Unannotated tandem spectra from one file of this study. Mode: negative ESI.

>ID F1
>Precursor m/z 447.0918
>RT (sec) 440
m/e	RelativeIntensity
447.092	100

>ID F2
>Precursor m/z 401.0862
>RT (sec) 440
m/e	RelativeIntensity
401.086	100
155.015	48
175.021	42
96.993	39
329.047	36
311.036	34
105.018	23
133.013	19
309.041	12
94.997	10
202.079	10
381.080	8
135.008	7

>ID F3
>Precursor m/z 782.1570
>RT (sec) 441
m/e	RelativeIntensity
782.493	100
782.159	79

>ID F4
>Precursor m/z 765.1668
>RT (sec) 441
m/e	RelativeIntensity
765.167	100
765.446	45

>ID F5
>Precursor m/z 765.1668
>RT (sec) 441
m/e	RelativeIntensity
765.452	100
765.171	77

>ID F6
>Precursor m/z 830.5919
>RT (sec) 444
m/e	RelativeIntensity
830.592	100

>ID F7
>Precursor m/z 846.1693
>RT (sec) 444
m/e	RelativeIntensity
846.169	100

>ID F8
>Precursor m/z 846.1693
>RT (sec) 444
m/e	RelativeIntensity
846.169	100
845.490	46

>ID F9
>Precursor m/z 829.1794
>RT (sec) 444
m/e	RelativeIntensity
829.179	100

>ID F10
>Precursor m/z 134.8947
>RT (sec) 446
m/e	RelativeIntensity
134.895	100
134.866	13

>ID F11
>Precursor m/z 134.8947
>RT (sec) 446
m/e	RelativeIntensity
134.895	100
134.866	12

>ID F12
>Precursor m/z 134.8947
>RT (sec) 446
m/e	RelativeIntensity
134.895	100
134.867	9
135.043	4

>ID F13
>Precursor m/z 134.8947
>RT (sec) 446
m/e	RelativeIntensity
134.895	100
134.866	18
135.043	7

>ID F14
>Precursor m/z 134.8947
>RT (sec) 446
m/e	RelativeIntensity
134.895	100
134.867	7
135.042	4

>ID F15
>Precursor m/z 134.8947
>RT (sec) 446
m/e	RelativeIntensity
134.895	100
134.866	12
135.043	7

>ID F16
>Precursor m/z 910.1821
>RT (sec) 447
m/e	RelativeIntensity
910.182	100

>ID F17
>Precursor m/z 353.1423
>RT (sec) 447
m/e	RelativeIntensity
353.142	100
116.929	24
99.926	13
115.921	6
202.079	4
100.934	2

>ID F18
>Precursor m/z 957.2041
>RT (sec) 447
m/e	RelativeIntensity
957.204	100

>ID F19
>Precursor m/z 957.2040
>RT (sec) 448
m/e	RelativeIntensity
957.204	100

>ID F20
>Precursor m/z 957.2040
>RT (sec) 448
m/e	RelativeIntensity
957.205	100

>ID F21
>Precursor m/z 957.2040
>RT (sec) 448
m/e	RelativeIntensity
957.205	100

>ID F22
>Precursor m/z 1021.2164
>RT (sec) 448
m/e	RelativeIntensity
1021.216	100
202.079	9

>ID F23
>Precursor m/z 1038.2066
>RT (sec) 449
m/e	RelativeIntensity
1038.207	100

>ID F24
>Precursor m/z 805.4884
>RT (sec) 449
m/e	RelativeIntensity
805.488	100

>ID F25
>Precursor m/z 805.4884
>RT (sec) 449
m/e	RelativeIntensity
805.481	100
253.218	35
745.553	22
744.549	17
281.249	10
282.252	9

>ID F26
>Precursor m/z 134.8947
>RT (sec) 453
m/e	RelativeIntensity
134.895	100
134.866	5
135.043	3

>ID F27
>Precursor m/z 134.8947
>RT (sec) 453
m/e	RelativeIntensity
134.895	100
134.866	10
135.043	4

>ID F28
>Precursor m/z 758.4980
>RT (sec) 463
m/e	RelativeIntensity
758.498	100

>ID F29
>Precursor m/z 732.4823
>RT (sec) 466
m/e	RelativeIntensity
732.482	100

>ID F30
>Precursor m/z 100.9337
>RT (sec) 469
m/e	RelativeIntensity
100.934	100
99.926	68
100.926	37

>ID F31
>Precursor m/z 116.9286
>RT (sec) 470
m/e	RelativeIntensity
116.929	100
73.030	7
99.926	3

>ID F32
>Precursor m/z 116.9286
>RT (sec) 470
m/e	RelativeIntensity
116.929	100
73.030	11

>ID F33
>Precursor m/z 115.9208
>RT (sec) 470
m/e	RelativeIntensity
115.921	100
99.926	4

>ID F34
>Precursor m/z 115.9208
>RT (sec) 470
m/e	RelativeIntensity
115.921	100
99.926	4

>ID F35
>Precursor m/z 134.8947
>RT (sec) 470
m/e	RelativeIntensity
134.895	100
134.866	6
135.042	3

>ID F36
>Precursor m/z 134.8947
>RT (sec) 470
m/e	RelativeIntensity
134.895	100
134.867	7
135.043	3

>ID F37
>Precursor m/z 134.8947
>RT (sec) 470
m/e	RelativeIntensity
134.895	100
134.867	7
135.043	4

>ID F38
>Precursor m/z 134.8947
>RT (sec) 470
m/e	RelativeIntensity
134.895	100
134.867	11
135.043	5

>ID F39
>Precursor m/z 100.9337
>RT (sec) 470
m/e	RelativeIntensity
100.934	100
99.926	73
100.926	15

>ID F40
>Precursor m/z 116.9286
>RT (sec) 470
m/e	RelativeIntensity
116.929	100
99.926	21
73.030	6

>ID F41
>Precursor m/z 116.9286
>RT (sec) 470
m/e	RelativeIntensity
116.929	100
99.926	20
73.030	9

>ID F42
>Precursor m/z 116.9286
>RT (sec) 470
m/e	RelativeIntensity
116.929	100
99.926	21
73.029	7

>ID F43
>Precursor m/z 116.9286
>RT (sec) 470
m/e	RelativeIntensity
116.929	100
99.926	20
73.030	8

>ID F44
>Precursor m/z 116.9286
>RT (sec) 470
m/e	RelativeIntensity
116.929	100
99.926	21
73.030	12

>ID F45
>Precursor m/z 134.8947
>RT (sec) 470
m/e	RelativeIntensity
134.895	100
99.926	5

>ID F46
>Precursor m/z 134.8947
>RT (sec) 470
m/e	RelativeIntensity
134.895	100
99.926	4

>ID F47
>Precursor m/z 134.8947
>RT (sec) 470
m/e	RelativeIntensity
134.895	100
99.926	5

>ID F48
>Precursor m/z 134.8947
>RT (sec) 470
m/e	RelativeIntensity
134.895	100
134.867	8

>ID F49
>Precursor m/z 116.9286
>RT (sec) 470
m/e	RelativeIntensity
116.929	100
73.030	5
99.926	3
89.024	2

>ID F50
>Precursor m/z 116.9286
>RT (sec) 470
m/e	RelativeIntensity
116.929	100
73.029	7
99.926	3

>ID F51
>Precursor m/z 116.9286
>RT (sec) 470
m/e	RelativeIntensity
116.929	100
73.030	6
99.926	3

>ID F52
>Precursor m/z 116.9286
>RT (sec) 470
m/e	RelativeIntensity
116.929	100
73.029	10

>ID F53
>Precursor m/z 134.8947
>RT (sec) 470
m/e	RelativeIntensity
134.895	100
134.868	3
135.043	2

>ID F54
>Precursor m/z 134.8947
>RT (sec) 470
m/e	RelativeIntensity
134.895	100
134.866	6
135.042	4

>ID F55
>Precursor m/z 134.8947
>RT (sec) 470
m/e	RelativeIntensity
134.895	100
134.867	6
135.043	3

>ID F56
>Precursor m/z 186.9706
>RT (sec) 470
m/e	RelativeIntensity
186.971	100
95.014	54

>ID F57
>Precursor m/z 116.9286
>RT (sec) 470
m/e	RelativeIntensity
116.929	100
114.934	4

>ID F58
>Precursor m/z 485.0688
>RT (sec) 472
m/e	RelativeIntensity
387.034	100
485.068	32
367.028	17
309.006	16
230.978	10
240.999	9
289.000	9
248.988	7
469.037	7
202.079	6
327.017	5
307.010	5
96.993	3
259.009	3

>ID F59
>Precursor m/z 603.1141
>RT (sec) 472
m/e	RelativeIntensity
557.108	100
89.043	76
387.034	49
202.079	46
485.068	43
367.028	19

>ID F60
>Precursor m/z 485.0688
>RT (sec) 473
m/e	RelativeIntensity
387.034	100
485.069	38
367.028	17
309.006	13
248.989	9
327.017	9
230.978	9
240.999	8
202.079	8
469.037	7
307.011	6
289.000	6
96.993	4
259.010	4

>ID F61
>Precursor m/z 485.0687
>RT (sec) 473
m/e	RelativeIntensity
387.034	100
230.978	58
248.988	38
367.028	36
240.999	32
309.006	31
96.993	22
327.017	16
152.984	15
57.015	15
202.079	13
289.000	12

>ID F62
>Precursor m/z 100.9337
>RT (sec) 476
m/e	RelativeIntensity
99.926	100
100.934	26
100.926	16

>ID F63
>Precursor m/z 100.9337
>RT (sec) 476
m/e	RelativeIntensity
100.934	100
99.926	13

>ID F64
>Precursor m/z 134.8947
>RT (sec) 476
m/e	RelativeIntensity
134.895	100
99.926	5

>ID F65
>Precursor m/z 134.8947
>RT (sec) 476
m/e	RelativeIntensity
134.895	100
134.867	9

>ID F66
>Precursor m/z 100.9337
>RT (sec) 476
m/e	RelativeIntensity
100.934	100
99.926	63
100.926	29

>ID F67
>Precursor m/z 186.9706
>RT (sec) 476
m/e	RelativeIntensity
186.971	100
95.014	57

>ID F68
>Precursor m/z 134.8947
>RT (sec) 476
m/e	RelativeIntensity
134.895	100
134.867	8
135.042	5

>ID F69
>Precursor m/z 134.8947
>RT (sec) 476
m/e	RelativeIntensity
134.895	100
134.867	9
135.042	4

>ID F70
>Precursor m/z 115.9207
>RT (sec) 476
m/e	RelativeIntensity
115.921	100
99.926	4

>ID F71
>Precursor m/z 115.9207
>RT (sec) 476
m/e	RelativeIntensity
115.921	100
99.926	4

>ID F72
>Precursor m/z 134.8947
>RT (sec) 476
m/e	RelativeIntensity
134.895	100
134.868	4
135.043	2

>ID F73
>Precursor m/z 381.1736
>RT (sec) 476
m/e	RelativeIntensity
381.174	100
116.929	21
99.926	13
115.921	7
202.079	5

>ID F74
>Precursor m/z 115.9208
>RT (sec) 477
m/e	RelativeIntensity
115.921	100
99.926	26

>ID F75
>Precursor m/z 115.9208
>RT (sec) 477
m/e	RelativeIntensity
115.921	100
99.926	28

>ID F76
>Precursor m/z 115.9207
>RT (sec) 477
m/e	RelativeIntensity
115.921	100
99.926	4

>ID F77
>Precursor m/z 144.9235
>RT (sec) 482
m/e	RelativeIntensity
115.921	100
144.923	46

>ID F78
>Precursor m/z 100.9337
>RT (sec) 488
m/e	RelativeIntensity
100.934	100
89.024	16
80.002	10
98.939	4
93.021	4

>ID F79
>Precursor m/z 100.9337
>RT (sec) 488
m/e	RelativeIntensity
100.934	100
99.926	17
100.926	13

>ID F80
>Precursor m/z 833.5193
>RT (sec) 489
m/e	RelativeIntensity
202.079	100
115.921	29
145.963	22
203.082	17
144.923	12
116.929	9
804.576	9
120.032	7
126.965	7
732.482	7
660.461	6
802.560	6
80.002	6
115.004	5

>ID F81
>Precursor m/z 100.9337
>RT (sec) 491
m/e	RelativeIntensity
100.934	100
57.994	5

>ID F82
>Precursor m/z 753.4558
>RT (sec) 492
m/e	RelativeIntensity
753.457	100
255.233	14

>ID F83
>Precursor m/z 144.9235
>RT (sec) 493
m/e	RelativeIntensity
115.921	100
144.923	47

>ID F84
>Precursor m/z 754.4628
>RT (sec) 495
m/e	RelativeIntensity
754.461	100
253.217	63
686.476	48

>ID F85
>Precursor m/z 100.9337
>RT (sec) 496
m/e	RelativeIntensity
100.934	100
57.994	9

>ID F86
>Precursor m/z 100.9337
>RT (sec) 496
m/e	RelativeIntensity
100.934	100
99.926	62

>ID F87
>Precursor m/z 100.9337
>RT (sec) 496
m/e	RelativeIntensity
100.934	100
99.926	71

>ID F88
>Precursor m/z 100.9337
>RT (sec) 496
m/e	RelativeIntensity
100.934	100
99.926	83
100.926	17

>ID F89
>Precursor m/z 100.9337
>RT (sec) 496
m/e	RelativeIntensity
100.934	100
99.926	75
100.926	13

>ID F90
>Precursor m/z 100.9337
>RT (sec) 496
m/e	RelativeIntensity
100.934	100
99.926	84

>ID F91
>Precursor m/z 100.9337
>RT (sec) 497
m/e	RelativeIntensity
99.926	100
100.934	28
100.926	18
